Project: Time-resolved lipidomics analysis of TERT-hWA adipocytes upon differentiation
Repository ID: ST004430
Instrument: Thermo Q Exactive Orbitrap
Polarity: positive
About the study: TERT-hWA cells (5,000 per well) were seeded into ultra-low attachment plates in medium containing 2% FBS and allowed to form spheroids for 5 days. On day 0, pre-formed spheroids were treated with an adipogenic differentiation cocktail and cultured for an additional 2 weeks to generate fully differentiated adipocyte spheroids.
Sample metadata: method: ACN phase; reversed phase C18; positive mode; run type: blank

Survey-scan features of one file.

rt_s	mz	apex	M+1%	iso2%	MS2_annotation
1667	493.4092	1.9e5	-	-
1669	267.1959	3.1e5	-	-
1672	370.1291	1.7e5	-	-
1674	297.2426	3.0e5	-	-
1674	464.3744	2.1e5	-	-
1674	335.2216	1.4e5	-	-
1677	267.1724	3.8e5	-	-	C12H28O4P+
1677	279.2322	1.5e5	-	-
1680	251.1857	6.9e5	15	-	C12H27O5+
1680	478.3901	3.1e5	-	-
1682	372.3198	2.0e5	-	-
1685	329.0055	2.8e6	-	-
1685	545.3402	3.8e5	-	-
1685	363.2532	1.9e5	-	-
1688	273.1850	3.4e5	-	-
1688	764.5754	1.8e5	-	-
1688	334.1864	1.5e5	-	-
1693	428.1995	1.6e5	-	-
1696	300.2022	1.4e5	-	-
1698	424.3640	3.6e5	-	-
1698	255.2322	2.0e5	-	-
1698	272.1497	1.6e5	-	-
1706	264.2538	2.3e5	-	-
1714	265.2167	1.9e5	-	-
1717	331.2029	2.4e5	-	-
1717	318.1915	2.1e5	-	-
1717	274.1652	1.4e5	-	-
1719	403.2333	1.7e5	-	-
1719	386.1519	1.4e5	-	-
1725	350.3270	3.9e5	-	-	C19H44NO4+
1727	324.2750	1.5e5	-	-
1730	281.2478	1.4e5	-	-
1740	251.1264	1.4e5	-	-
1748	369.8883	1.6e5	-	-
1751	330.2197	2.7e5	-	-
1751	294.1552	1.9e5	-	-
1751	252.9976	1.7e5	-	-
1754	450.3585	1.4e5	-	-
1759	600.4690	1.6e5	-	-
1780	398.8881	1.7e5	-	-
1788	534.8635	1.5e5	-	-
1796	329.1576	1.7e5	-	-
1804	283.2636	4.5e5	-	-	C18H35O2+
1817	553.4602	8.5e5	36	-
1822	584.4742	1.6e5	-	-
1822	267.1580	1.4e5	-	-
1836	283.1524	1.4e5	-	-
1838	338.2692	1.4e5	-	-
1841	414.3135	1.6e5	-	-
1843	271.1156	2.1e5	-	-
1843	466.8757	1.6e5	-	-
1846	415.2731	1.8e5	-	-
1849	437.8759	1.7e5	-	-
1851	614.4848	2.2e5	-	-
1854	354.2856	4.3e5	-	-
1857	284.9936	1.4e5	-	-
1867	269.1364	2.2e5	-	-
1870	260.1861	1.5e5	-	-
1873	395.3567	1.4e5	-	-
1875	482.4061	5.5e5	-	-	C25H56NO7+
1878	308.2800	3.6e5	-	-
1878	272.9418	3.6e5	-	-
1878	556.4430	2.2e5	-	-
1878	478.8446	2.2e5	-	-
1878	527.4357	1.4e5	-	-
1880	468.3904	3.4e5	-	-
1880	341.1576	1.7e5	-	-
1888	313.1930	5.7e5	-	-
1888	336.1291	2.8e5	-	-
1891	570.4588	3.1e5	-	-	C29H64NO9+
1894	309.2041	2.6e5	-	-
1894	439.3831	1.7e5	-	-
1899	383.2047	6.9e5	-	-
1899	314.2693	1.6e5	-	-
1902	413.2669	4.4e6	-	-
1902	281.1736	1.7e5	-	-
1902	285.1313	1.7e5	-	-
1907	349.0605	1.7e5	-	-
1912	350.9875	2.3e5	-	-
1912	480.8415	1.4e5	-	-
1917	344.8662	1.4e5	-	-
1920	442.3021	1.4e5	-	-
1923	302.1449	4.4e5	-	-
1925	311.1470	2.0e5	-	-
1925	327.1419	1.8e5	-	-
1928	441.2984	3.4e5	-	-	C26H42NaO4+
1928	425.2154	2.1e5	-	-
1928	269.2479	1.7e5	-	-
1928	567.3221	1.4e5	-	-
1933	354.8949	2.6e5	-	-
1936	342.8692	2.1e5	-	-
1939	414.2704	1.1e6	-	-
1939	393.2982	3.5e5	-	-
1939	284.9105	3.1e5	-	-
1939	267.1207	2.0e5	-	-
1939	299.1471	1.7e5	-	-
1939	384.2082	1.6e5	-	-
1939	313.1624	1.6e5	-	-
1941	410.8569	2.7e5	-	-
1941	483.4096	1.5e5	-	-
